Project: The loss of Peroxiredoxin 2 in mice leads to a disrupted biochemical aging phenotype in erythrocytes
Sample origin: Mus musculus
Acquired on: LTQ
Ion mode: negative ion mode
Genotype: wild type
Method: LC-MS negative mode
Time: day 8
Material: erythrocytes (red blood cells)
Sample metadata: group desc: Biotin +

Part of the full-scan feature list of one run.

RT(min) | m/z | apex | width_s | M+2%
5.36 | 653.3 | 2.1e4 | 2 | -
5.37 | 277.2 | 2.7e5 | 2 | -
5.37 | 301.2 | 2.4e5 | 2 | -
5.37 | 248.3 | 2.1e4 | 2 | -
5.37 | 386.7 | 7.4e4 | 2 | -
5.37 | 312.4 | 2.0e4 | 2 | -
5.37 | 622.9 | 1.9e4 | 3 | -
5.38 | 325.2 | 3.0e5 | 2 | -
5.38 | 386.9 | 6.1e4 | 3 | -
5.38 | 568.2 | 2.8e4 | 3 | -
5.38 | 656.6 | 2.7e4 | 3 | -
5.38 | 398.4 | 2.2e4 | 3 | -
5.38 | 352.3 | 2.0e4 | 4 | -
5.38 | 293.3 | 4.8e4 | 4 | -
5.39 | 544.2 | 6.8e4 | 2 | -
5.39 | 857.6 | 1.9e4 | 5 | -
5.39 | 399.1 | 1.9e4 | 3 | -
5.40 | 253.3 | 5.5e5 | 2 | -
5.40 | 489.4 | 2.9e4 | 2 | -
5.40 | 305.3 | 1.3e5 | 3 | 11
5.40 | 269.3 | 6.2e4 | 6 | -
5.40 | 366.8 | 6.2e4 | 1 | -
5.40 | 270.4 | 5.2e4 | 2 | -
5.40 | 271.3 | 3.8e4 | 2 | -
5.40 | 392.7 | 2.0e4 | 5 | -
5.41 | 636.7 | 2.6e4 | 2 | -
5.41 | 373.2 | 1.9e4 | 4 | -
5.41 | 653.4 | 1.8e4 | 2 | -
5.41 | 241.3 | 7.0e5 | 3 | -
5.41 | 327.3 | 1.6e5 | 2 | -
5.42 | 481.3 | 4.3e5 | 1 | 5
5.42 | 343.2 | 6.1e4 | 1 | -
5.42 | 349.2 | 4.6e4 | 3 | -
5.43 | 303.3 | 1.5e6 | 1 | -
5.43 | 279.3 | 9.4e5 | 2 | -
5.43 | 394.3 | 4.5e4 | 1 | -
5.43 | 606.7 | 2.9e4 | 2 | -
5.43 | 400.4 | 2.8e4 | 3 | -
5.43 | 583.1 | 2.1e4 | 3 | -
5.43 | 457.3 | 1.9e4 | 2 | -
